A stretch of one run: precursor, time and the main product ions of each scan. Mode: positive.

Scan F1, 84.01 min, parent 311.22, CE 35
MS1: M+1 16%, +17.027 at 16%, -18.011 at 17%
301.8542:6 293.1667:100 275.0265:24 270.0072:2 267.3238:3 253.1808:13 237.2317:8 233.1869:2 225.1123:9 211.0625:6 185.1000:4 181.0328:14 165.0051:2 139.1469:5

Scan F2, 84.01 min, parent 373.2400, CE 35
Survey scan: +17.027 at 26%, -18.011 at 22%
355.3305:100 354.6830:18 325.3944:3 311.1076:11 308.3805:5 281.3250:28 279.3260:24 273.0759:3 211.0659:5 193.1711:7 187.0899:5 173.1894:17 161.0734:13 135.0340:7

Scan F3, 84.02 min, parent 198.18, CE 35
180.1863:24 169.9386:38 135.0449:31 127.9556:46 124.1180:26 120.8927:53 113.9752:25 96.9373:100 94.9053:75 93.0338:77 85.9358:40 83.0024:35 80.8925:26 68.9774:29

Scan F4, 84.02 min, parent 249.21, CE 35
237.9342:3 230.9428:25 219.2690:5 209.0992:12 188.9804:3 175.0894:42 173.0014:100 161.1320:4 151.0751:5 123.1271:7 101.0395:9 82.9293:4

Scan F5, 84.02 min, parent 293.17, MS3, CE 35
275.3011:59 251.2844:100 238.9916:27 235.1037:37 217.3170:25 209.4412:34 207.5609:11 197.2594:13 192.9354:9 189.0647:15 183.3542:19 177.1900:19 163.1582:19 139.0161:19

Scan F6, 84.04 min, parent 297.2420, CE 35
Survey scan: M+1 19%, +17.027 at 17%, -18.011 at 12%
279.2608:100 261.3101:4 255.0381:5 248.2243:2 239.1227:15 233.2752:5 211.1405:4 209.1489:1 203.0421:2 190.7758:2 168.9206:3 138.8819:4 137.0798:2 115.1319:2

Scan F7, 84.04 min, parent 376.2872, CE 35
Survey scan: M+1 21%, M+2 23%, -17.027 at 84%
367.3258:20 359.0025:13 358.0962:2 345.3122:3 341.2607:100 335.1926:2 309.0311:6 234.9667:4 185.1667:8

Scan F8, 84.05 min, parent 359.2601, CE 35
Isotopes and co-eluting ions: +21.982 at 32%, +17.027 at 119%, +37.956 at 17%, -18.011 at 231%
345.1150:1 341.2827:100 323.3515:10 273.2620:2 266.9251:4 265.1785:12 251.1716:20 247.0555:7 233.1010:2 211.8383:3 177.1682:2 137.1524:1

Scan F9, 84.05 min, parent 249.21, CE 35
231.2175:13 218.7896:1 203.1093:3 193.1421:2 191.1701:1 174.8392:5 172.8811:100 139.1404:2 129.0045:1 116.9323:8 114.9752:19

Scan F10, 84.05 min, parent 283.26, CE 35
265.2393:100 256.3097:3 252.9153:6 247.1691:31 239.2320:6 237.1723:9 227.8557:4 208.9934:2 205.0772:3 185.1575:4 177.1758:9 163.9067:3 149.1284:10 135.0992:10

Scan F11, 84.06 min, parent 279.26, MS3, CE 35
261.4605:24 243.2889:100 237.1343:28 223.5755:17 221.2356:38 196.8311:31 182.9932:28 175.0199:27 169.0467:21 161.0353:57 144.8104:40 137.0565:41 133.1150:65 94.8752:23

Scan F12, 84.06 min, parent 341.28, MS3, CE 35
323.2902:100 276.8823:42 251.5584:48 247.2737:49 208.7699:43 201.0019:24 177.1386:13 164.9982:8 159.0548:16 144.9860:16 121.2118:20 106.8648:19

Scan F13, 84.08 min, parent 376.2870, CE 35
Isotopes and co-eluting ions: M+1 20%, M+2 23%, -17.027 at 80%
359.3405:79 358.6823:66 345.0864:10 342.1711:23 341.1340:100 340.1376:7 328.3630:5 327.2963:9 317.2958:20 279.3025:5 266.1455:8 243.0311:29 217.0660:27 180.9413:8

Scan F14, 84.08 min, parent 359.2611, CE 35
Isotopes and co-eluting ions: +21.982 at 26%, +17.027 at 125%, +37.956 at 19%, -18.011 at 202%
341.3094:100 328.3701:1 318.1283:2 315.2024:3 313.0688:2 310.3260:2 307.3532:2 271.2763:2 265.2906:7 251.2016:23 245.2213:1 220.9965:1 151.0431:2 142.9194:1

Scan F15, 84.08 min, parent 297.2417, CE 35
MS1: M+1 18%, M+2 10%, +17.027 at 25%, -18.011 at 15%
279.2188:100 269.2162:1 241.2006:4 239.1834:7 225.1344:3 223.1378:1 214.9305:2 210.8821:2 203.2236:5 196.8536:5 183.0081:2 161.1388:1 149.0910:2 108.9550:1

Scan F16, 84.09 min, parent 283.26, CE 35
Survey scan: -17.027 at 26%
265.2231:100 247.2177:35 241.1183:6 225.1180:13 191.1997:5 169.0617:10 165.0734:4 163.1427:6 154.8476:5 149.1248:6 142.9798:6 136.9313:6 109.0396:8 101.0193:7

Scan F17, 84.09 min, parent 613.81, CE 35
605.3906:20 596.4114:31 595.1815:100 578.0208:13 575.7524:13 565.3394:7 515.3804:55 510.5521:31 500.7393:13

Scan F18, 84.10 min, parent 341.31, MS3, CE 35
325.2650:4 323.3439:100 283.3743:5 255.2803:7 247.0526:8 233.2586:12 219.2676:6 210.9209:11 200.9946:4 176.7327:22 149.1563:9 135.1723:4 118.9437:8 107.0463:9

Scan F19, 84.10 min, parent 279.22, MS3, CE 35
261.3663:100 243.1837:34 237.3450:29 219.4412:20 211.4619:19 187.2841:20 183.0055:22 161.0819:42 151.0065:17 147.0935:17 136.7041:17 135.1129:21 109.0215:20 95.1595:44

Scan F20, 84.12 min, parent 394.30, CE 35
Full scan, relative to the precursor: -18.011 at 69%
375.9400:33 362.9571:23 348.2715:29 345.2502:16 341.2302:100 323.3057:18 318.2972:10 294.0175:10 277.9124:12 261.0082:10 241.1233:13 230.9525:12 209.1317:17 127.0178:13

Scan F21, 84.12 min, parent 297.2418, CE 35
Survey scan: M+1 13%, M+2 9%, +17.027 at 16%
279.1734:100 261.2701:6 251.2674:2 239.2140:14 237.2991:2 233.1935:2 227.1992:2 221.1773:3 215.0455:2 210.9954:3 203.1881:2 197.0541:6 153.1754:2 122.9563:2

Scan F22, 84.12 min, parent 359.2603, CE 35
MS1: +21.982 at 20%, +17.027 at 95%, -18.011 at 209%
341.3320:100 336.0660:2 321.1754:2 315.9759:1 297.2421:3 285.1053:2 273.0799:2 259.0021:3 251.2755:17 218.8129:5 191.0550:1

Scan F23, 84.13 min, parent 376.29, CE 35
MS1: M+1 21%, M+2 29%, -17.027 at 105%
358.9311:100 357.8160:12 344.9808:13 341.2021:86 327.2088:27 313.1935:10 281.7465:12 237.2614:8 230.1214:7 186.7989:7 171.0175:7 164.0376:16 161.1998:12

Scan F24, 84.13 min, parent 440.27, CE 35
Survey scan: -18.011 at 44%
422.1934:100 418.4436:10 409.2218:9 386.2538:14 378.9695:15 358.6901:13 352.0173:13 296.2042:49 256.2284:10 225.2139:9 221.0809:8 165.1707:13 137.1613:24 135.0477:23

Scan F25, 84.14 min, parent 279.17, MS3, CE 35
262.4634:10 261.0992:70 246.2222:34 243.1749:33 237.2318:44 235.1342:20 233.1890:20 221.3366:100 183.0246:18 161.2340:12 146.7317:13 133.1083:23 124.8667:14 121.0694:32

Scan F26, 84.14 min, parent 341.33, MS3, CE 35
323.3533:100 247.1662:13 233.3510:28 205.2074:7 201.0053:10 173.2401:9 168.9787:9 149.2687:10 143.1561:27 135.2565:13 121.1946:22

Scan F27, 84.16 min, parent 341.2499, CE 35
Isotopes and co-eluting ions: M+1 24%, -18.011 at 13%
323.3575:100 321.0732:2 299.3350:2 297.1421:2 247.1609:3 243.3044:2 217.1464:4 211.0255:2 183.0882:2 161.2115:2 157.0132:2 148.8645:3 137.0138:2 135.0305:4

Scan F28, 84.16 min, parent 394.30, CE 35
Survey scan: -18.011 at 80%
382.3426:24 377.3025:36 376.0529:83 373.9533:21 367.3822:23 363.1650:12 359.1492:39 352.9141:23 345.1903:16 341.3589:100 340.6676:29 329.3821:19 257.1772:18 155.1738:25

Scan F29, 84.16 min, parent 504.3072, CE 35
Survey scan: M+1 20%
497.4897:6 487.3553:5 486.2508:100 443.3680:2 440.2614:3 363.3976:41 327.0834:3 304.2469:2 281.3274:4 233.9683:1 172.9587:2 159.1109:3

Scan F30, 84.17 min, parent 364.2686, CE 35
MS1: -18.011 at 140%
347.1066:100 346.1669:71 334.3519:13 319.9946:13 318.1213:10 305.1587:85 294.9698:7 294.0520:6 293.3483:10 274.0732:11 235.1488:11 212.9263:9 170.9835:9 123.0597:9

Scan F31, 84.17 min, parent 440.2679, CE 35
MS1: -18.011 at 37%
422.0588:100 408.9940:51 405.0173:26 404.0633:20 399.0840:15 394.2713:33 328.2480:50 322.3247:42 297.1646:14 277.2401:39 205.1333:12 186.9001:21 147.0026:22 145.0686:11

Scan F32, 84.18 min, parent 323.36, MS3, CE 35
305.3868:100 304.7489:13 295.4012:10 287.4576:10 277.5434:14 247.4870:24 244.9013:19 209.2467:10 197.2948:18 183.0817:27 177.0766:11 169.2006:15 135.0209:11 120.7976:16

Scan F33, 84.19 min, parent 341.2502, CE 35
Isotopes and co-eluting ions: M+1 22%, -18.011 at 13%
323.2853:100 313.3817:1 305.2044:6 295.1905:2 279.1700:2 259.3121:2 247.2671:5 231.0270:3 217.2389:4 183.2340:1 161.1360:2 149.1063:2 133.0740:2 123.1335:1

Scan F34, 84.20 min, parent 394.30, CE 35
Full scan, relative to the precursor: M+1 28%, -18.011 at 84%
377.3544:21 376.0844:100 373.6577:9 359.0391:9 345.0324:23 341.3795:99 267.1666:9 263.7646:7 241.0753:38 226.7612:15 215.2325:15 161.0733:25 136.9317:13 118.9245:12

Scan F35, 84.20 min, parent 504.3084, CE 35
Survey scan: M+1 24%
486.2019:100 472.8865:6 469.1939:4 468.3893:2 466.0080:3 462.6750:2 458.3344:4 443.5170:3 439.0310:4 415.1649:1 392.3663:1 363.3697:73 274.3045:4 198.0941:1

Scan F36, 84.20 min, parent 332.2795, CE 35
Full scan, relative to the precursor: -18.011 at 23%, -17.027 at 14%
315.2057:100 282.9361:39 276.1855:31 272.2151:23 255.1295:31 246.2522:34 243.2574:27 235.8370:23 226.9044:31 223.2354:47 222.0665:29 221.1321:77 177.0695:27 167.0264:35

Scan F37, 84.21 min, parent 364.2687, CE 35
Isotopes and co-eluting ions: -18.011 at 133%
347.0277:100 346.0193:95 320.7145:19 314.9526:24 305.0652:18 295.1262:27 275.2019:25 272.1932:10 226.8063:8 223.1185:11 202.9599:12 155.0448:10 135.1451:11 122.9968:8

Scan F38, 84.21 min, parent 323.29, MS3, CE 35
305.2719:87 281.5648:36 247.3051:76 211.3632:23 185.0978:24 183.1364:100 173.0146:25 169.0679:29 162.9571:29 147.2708:27 142.8914:71 134.9466:66 126.9300:35 92.8777:30

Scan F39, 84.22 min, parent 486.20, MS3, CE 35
467.6811:7 443.4045:100 440.2735:50 425.1347:22 365.5114:43 362.1399:12 332.5063:69 289.6779:5 289.0488:70 271.2452:38 220.1053:7 155.1513:6 122.5969:24

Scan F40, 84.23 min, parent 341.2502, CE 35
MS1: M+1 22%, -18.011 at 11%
323.3623:100 299.3254:3 247.2733:9 245.2538:2 231.0873:5 217.2168:4 211.0508:2 186.8633:2 171.1715:1 165.0351:2 157.0223:3 149.1358:4 135.1357:7 120.8708:2

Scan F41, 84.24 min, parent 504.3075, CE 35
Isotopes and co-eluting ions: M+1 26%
486.3134:100 475.3850:5 461.4185:3 443.0380:13 363.3936:55 271.2068:9

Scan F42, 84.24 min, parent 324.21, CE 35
287.9803:1 268.1705:100 212.1910:4

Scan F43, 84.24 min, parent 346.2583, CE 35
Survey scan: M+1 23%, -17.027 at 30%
329.0711:58 328.1654:100 310.0866:62 302.2936:61 274.9623:77 264.9457:26 237.1189:32 235.1494:20 229.7779:11 221.1062:15 199.1561:15 185.0096:19 165.0631:19 153.1892:13

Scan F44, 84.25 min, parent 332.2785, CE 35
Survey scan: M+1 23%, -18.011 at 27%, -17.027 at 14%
315.0959:74 305.0700:15 288.1806:14 287.2847:21 281.9255:21 279.2611:100 272.2426:18 265.0079:17 251.3035:12 239.1260:29 226.1593:10 223.2047:42 199.1716:29 181.0418:24

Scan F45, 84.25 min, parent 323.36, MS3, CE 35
305.3127:100 295.3361:20 284.7932:13 247.2827:15 245.2260:22 239.1325:11 223.2229:8 197.0782:31 183.1094:39 181.1443:10 171.1089:8 169.1367:25 156.9950:12 121.0542:10

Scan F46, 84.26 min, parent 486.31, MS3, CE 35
443.2793:100 332.5514:3 317.0754:8 271.3618:8 175.3532:8

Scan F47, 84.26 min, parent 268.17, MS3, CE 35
252.2182:6 212.0642:100 183.9556:1 170.1820:1

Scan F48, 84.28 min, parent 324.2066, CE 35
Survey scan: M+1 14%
268.1607:100 212.0763:2

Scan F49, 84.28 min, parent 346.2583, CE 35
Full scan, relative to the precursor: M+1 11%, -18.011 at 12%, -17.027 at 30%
337.8725:20 329.1974:20 328.1396:100 315.2748:21 293.2616:36 279.3018:73 275.1328:30 251.2780:27 197.1619:30 191.1242:42 187.1390:12 177.0410:16 170.1549:21 168.9753:15

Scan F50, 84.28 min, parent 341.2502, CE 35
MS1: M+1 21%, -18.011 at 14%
325.2502:100 307.3786:3 301.2493:2 299.3557:1 294.1638:3 247.2397:4 175.2011:1

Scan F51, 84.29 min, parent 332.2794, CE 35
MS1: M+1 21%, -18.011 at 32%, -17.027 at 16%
323.7172:25 315.2952:33 314.1782:33 297.3470:17 279.2974:100 269.0023:37 265.1303:23 253.2125:50 239.0443:51 227.1643:17 206.9813:42 203.0420:14 189.2421:26 163.2108:12

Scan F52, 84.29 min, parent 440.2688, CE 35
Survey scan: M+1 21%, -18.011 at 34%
423.2567:18 422.0614:100 403.4630:9 399.2664:3 390.9110:10 387.2071:10 353.1290:28 350.6590:13 319.2530:11 304.1597:6 228.8832:8 211.0637:10 177.1149:10 139.0934:5

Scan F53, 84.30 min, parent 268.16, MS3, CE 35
252.3166:5 212.0365:100 197.3528:2

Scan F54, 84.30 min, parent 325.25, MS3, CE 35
307.2354:100 247.0586:31 207.2497:9 188.8567:4 165.2352:6 154.8861:8 151.0747:6 145.0281:5 137.5845:14 135.1976:10 123.0855:12 111.0559:9

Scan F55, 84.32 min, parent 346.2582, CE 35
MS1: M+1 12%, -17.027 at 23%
329.1360:99 328.1826:100 315.3828:16 310.9841:22 310.1652:45 297.2365:23 293.0258:38 279.2802:57 275.3263:50 253.1758:16 250.9976:26 211.0466:16 209.2538:25 199.0687:15

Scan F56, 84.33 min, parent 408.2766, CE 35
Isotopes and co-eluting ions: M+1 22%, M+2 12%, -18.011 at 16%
399.1630:11 391.3241:17 390.2835:27 371.9283:12 358.7721:12 341.3957:100 323.3224:27 305.3606:4 300.9503:5 265.1736:4 237.0027:9 227.1438:16 207.0029:5 191.1683:9

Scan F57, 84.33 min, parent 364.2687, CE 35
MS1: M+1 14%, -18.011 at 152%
347.1607:29 345.9932:100 245.0208:32 207.7973:18 181.0436:22 175.1906:35 164.0697:31 163.0212:40 151.1876:6 147.0679:34 134.9314:22 113.1037:17

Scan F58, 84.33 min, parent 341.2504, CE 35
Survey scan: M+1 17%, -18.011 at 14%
325.3125:100 312.3251:2 307.2461:10 294.3100:1 285.2977:2 280.7748:3 273.1366:1 259.2762:2 247.2630:2 233.0704:2 191.1707:1 183.0108:2 161.1708:1 108.9865:2

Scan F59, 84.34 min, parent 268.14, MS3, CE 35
253.2276:2 252.2542:6 251.6535:1 212.0334:100 184.0350:2 165.9140:2

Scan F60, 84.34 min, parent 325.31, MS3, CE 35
307.3725:100 289.4014:19 249.4227:12 241.4200:20 239.1743:22 185.2215:12 172.8703:12 170.8393:19 161.1166:10 155.0103:19 148.7305:9 144.9905:32 142.9210:9 109.1795:10

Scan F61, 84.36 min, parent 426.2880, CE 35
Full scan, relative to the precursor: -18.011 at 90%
408.1547:82 212.1953:100

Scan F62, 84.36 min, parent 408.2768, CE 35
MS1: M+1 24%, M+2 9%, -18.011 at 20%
398.7790:22 391.2561:18 390.2868:100 378.6660:12 377.3456:27 372.9644:14 358.8638:10 348.3102:18 341.3985:91 323.3769:13 318.2430:13 313.2411:14 272.8275:19 139.1482:11

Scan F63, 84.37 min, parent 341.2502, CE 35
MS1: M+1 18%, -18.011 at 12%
325.2485:100 315.2902:2 307.2187:20 301.3422:5 297.2683:2 255.2544:3 191.7907:3 188.1510:1 158.9798:1 130.8595:2

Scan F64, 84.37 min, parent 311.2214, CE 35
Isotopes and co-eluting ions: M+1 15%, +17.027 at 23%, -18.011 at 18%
293.2357:100 275.2814:16 269.2573:1 265.1312:3 251.2380:1 247.1494:4 171.1860:2 165.1712:1 163.0967:2 153.1218:2

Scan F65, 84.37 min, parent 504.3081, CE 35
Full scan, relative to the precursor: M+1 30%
488.0216:7 487.2113:100 486.1909:30 483.0363:11 471.4060:2 448.8557:3 445.5071:14 444.2800:2 441.8189:3 441.0654:1 364.3937:50 352.9973:3 272.2430:8 187.0943:2

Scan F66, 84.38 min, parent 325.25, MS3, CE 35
307.2943:100 297.1042:4 255.0258:4 247.2122:44 231.4555:7 193.0653:4 184.9943:5 183.1291:12 171.1251:6 157.2085:7 144.9390:4 122.9802:7 116.9358:5 111.2814:7

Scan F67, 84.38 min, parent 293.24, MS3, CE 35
275.2396:100 251.1356:29 249.4568:12 247.1741:28 239.0871:7 235.2654:14 233.0446:38 217.0871:8 209.0529:7 205.0759:7 196.9590:34 167.1472:28 151.1797:7 139.1237:38

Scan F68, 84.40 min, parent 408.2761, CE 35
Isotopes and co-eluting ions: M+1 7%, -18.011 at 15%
391.1261:21 390.1465:100 377.3928:6 373.1175:41 367.4538:8 359.2464:14 342.0195:7 341.2541:19 328.7479:20 323.3376:8 265.0995:17 247.0681:18 227.8752:19 221.1288:7

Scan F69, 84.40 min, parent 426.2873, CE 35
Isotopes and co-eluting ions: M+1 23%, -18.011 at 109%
415.3513:44 410.9825:26 409.9306:27 408.1283:100 406.1207:37 395.4084:25 382.4020:24 337.1505:23 336.2641:21 302.1144:43 282.9282:30 270.7007:21 234.1808:34 230.1058:26

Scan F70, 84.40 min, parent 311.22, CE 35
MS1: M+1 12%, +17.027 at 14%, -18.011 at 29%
294.2587:2 293.1964:100 280.0946:7 255.9539:2 254.2540:4 235.1183:1 229.2855:2 213.2303:4 197.0757:1 194.9254:3 165.1317:2 153.1731:2

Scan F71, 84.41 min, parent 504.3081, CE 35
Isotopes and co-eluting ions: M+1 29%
487.9074:2 487.2471:100 486.5456:7 476.7224:5 467.2718:3 459.9994:10 458.9766:6 455.0756:15 444.5043:8 420.4058:5 408.8068:5 391.2375:2 385.2845:2 364.3695:30

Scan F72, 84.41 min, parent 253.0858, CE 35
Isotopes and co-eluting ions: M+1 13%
239.0602:19 238.1794:14 235.1798:100 231.9480:10 224.9144:14 217.0272:27 211.0336:25 197.0595:60 195.1755:7 188.9458:16 169.1342:10 135.0884:32 128.8256:8 94.8999:14

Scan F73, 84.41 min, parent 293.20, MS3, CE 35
275.2526:100 253.7652:11 247.2669:21 234.8289:59 209.2298:34 193.3339:26 192.7073:19 180.9941:12 161.3979:25 153.2458:23 151.1595:16 124.9266:11 122.9806:24 106.9101:14

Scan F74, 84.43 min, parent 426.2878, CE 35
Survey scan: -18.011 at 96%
417.0635:6 409.2752:20 408.1018:100 398.7502:5 390.2320:5 380.1499:5 378.0365:4 357.3712:7 350.2689:5 332.2365:6 322.2472:8 282.2523:3 278.1494:8 245.0875:5

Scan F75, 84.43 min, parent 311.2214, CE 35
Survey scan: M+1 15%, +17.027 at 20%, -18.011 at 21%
293.1310:100 275.2071:7 270.1082:3 269.0399:3 267.1842:3 265.2744:3 253.1704:10 237.2024:3 235.1293:3 223.0831:2 195.0977:2 187.1089:2 184.9446:4 136.8674:2

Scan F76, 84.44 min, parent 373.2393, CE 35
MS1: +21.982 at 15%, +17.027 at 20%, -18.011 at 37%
356.1471:7 355.3474:100 349.8371:9 341.3518:7 336.8997:9 319.1797:10 281.2806:22 279.2294:22 265.1028:10 233.2212:7 174.9572:9 172.9433:10 158.9618:7 146.8854:5

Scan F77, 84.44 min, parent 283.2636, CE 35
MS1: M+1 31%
265.2594:100 239.2376:7 225.0592:12 210.8844:7 195.2479:7 187.1406:4 177.1593:5 149.0077:5 139.0746:7 137.0610:7 120.8761:4 110.9068:4 107.0694:4 100.9004:6

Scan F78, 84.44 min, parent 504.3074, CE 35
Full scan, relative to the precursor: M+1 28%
487.3868:100 486.5851:41 473.2959:3 462.3838:5 459.3049:5 444.2752:27 438.1410:10 431.3912:3 391.8371:3 360.3741:4 260.1465:17 230.9634:4 179.0858:2 163.0540:2

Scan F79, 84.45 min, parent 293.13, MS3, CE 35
275.2836:100 257.4291:24 251.1660:12 249.2111:12 247.4465:8 235.3035:23 233.3477:8 225.1844:8 209.1980:45 198.9498:13 183.1360:8 181.2633:13 151.0854:9 141.1361:8

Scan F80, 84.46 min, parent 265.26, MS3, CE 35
247.3176:100 236.3707:33 223.3133:78 218.9682:45 191.0683:53 180.7768:27 162.9775:33 151.0377:27 135.0873:19 133.0818:63 131.0583:57 120.9971:25 113.0154:37

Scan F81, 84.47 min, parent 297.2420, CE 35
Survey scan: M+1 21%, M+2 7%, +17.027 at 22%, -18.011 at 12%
279.1667:100 260.8875:3 251.1603:7 239.1088:31 224.8401:8 207.0586:4 197.1344:21 193.0195:3 183.2350:5 164.8738:9 152.8351:4 146.8568:4 128.9046:3 122.9446:8

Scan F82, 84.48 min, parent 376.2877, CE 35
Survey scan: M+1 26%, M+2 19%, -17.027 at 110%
358.9309:56 353.1444:5 341.2480:100 334.2686:2 327.3787:14 310.2683:9 299.1738:5 286.2396:2 273.1805:3 252.9881:7 246.1381:9 243.1135:3 193.0626:3 185.0740:7

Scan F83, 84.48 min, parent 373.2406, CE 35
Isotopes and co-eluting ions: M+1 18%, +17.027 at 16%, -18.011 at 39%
355.3696:100 354.7340:15 324.0831:10 314.8756:4 311.3067:10 286.9305:8 284.7986:4 281.2684:84 279.3514:63 276.9955:8 265.2076:3 225.1885:3 197.1744:20 161.1880:17

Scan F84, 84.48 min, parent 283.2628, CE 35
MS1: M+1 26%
265.3005:100 247.2442:43 239.2368:5 236.9898:8 226.9942:4 225.0971:23 218.1030:7 183.0875:4 165.0978:7 148.9467:8 139.0988:6 136.9892:4 109.0357:7 96.9996:7

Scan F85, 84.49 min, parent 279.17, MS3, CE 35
261.3708:100 246.7901:39 243.1221:24 233.2141:32 203.1604:20 197.1436:66 183.4047:27 151.4034:27 144.8896:40 123.0713:27 107.0293:12 96.8744:52 71.6436:18

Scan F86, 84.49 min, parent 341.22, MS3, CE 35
332.9250:63 323.4579:84 287.0497:7 260.3027:8 251.3953:100 200.9967:19 183.0128:6 173.1781:24 163.0955:7 160.2205:13 141.0501:16 120.8096:14

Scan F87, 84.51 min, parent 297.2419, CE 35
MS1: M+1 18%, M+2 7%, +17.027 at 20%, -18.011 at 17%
279.2499:100 261.3206:4 253.2177:2 243.0357:2 239.1378:5 227.1586:2 221.1098:9 197.1776:7 183.1410:3 171.0056:2 159.1577:2 139.0872:2 121.0910:2 109.0068:2

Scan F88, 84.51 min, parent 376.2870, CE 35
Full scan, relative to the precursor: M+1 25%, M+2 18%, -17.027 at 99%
358.7581:33 345.2831:26 341.2148:100 339.7691:4 327.3234:71 317.3786:7 305.3050:25 272.0836:8 221.2011:16 186.9182:14 159.9795:8

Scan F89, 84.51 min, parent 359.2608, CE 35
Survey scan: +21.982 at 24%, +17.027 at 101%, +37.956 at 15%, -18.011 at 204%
342.3819:3 341.3305:100 323.3921:11 310.0667:2 295.2382:4 285.3113:1 266.1453:2 253.2074:3 251.2728:14 247.1696:11 233.1793:6 134.1129:3

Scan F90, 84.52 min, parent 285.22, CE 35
276.2754:2 267.2396:100 249.1970:3 238.9427:2 222.8341:2 207.0782:7 185.0403:2 171.0373:7 169.1600:3 157.1132:4 155.0238:3 143.0204:6 128.8568:6 111.0744:2

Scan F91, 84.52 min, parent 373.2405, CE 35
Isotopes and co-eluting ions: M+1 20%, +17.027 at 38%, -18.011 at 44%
355.2958:100 353.2708:15 342.0652:37 337.2119:17 326.7282:41 296.3634:9 279.1170:14 261.1140:28 257.0034:35 238.9513:7 220.8941:24 215.1042:15 210.9524:13 170.9498:11

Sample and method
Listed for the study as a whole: food metagenome, blank sample
Acquired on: LTQ-FT (Thermo Fisher Scientific)
Sample: organism: food metagenome; food: Liquid milk
Title: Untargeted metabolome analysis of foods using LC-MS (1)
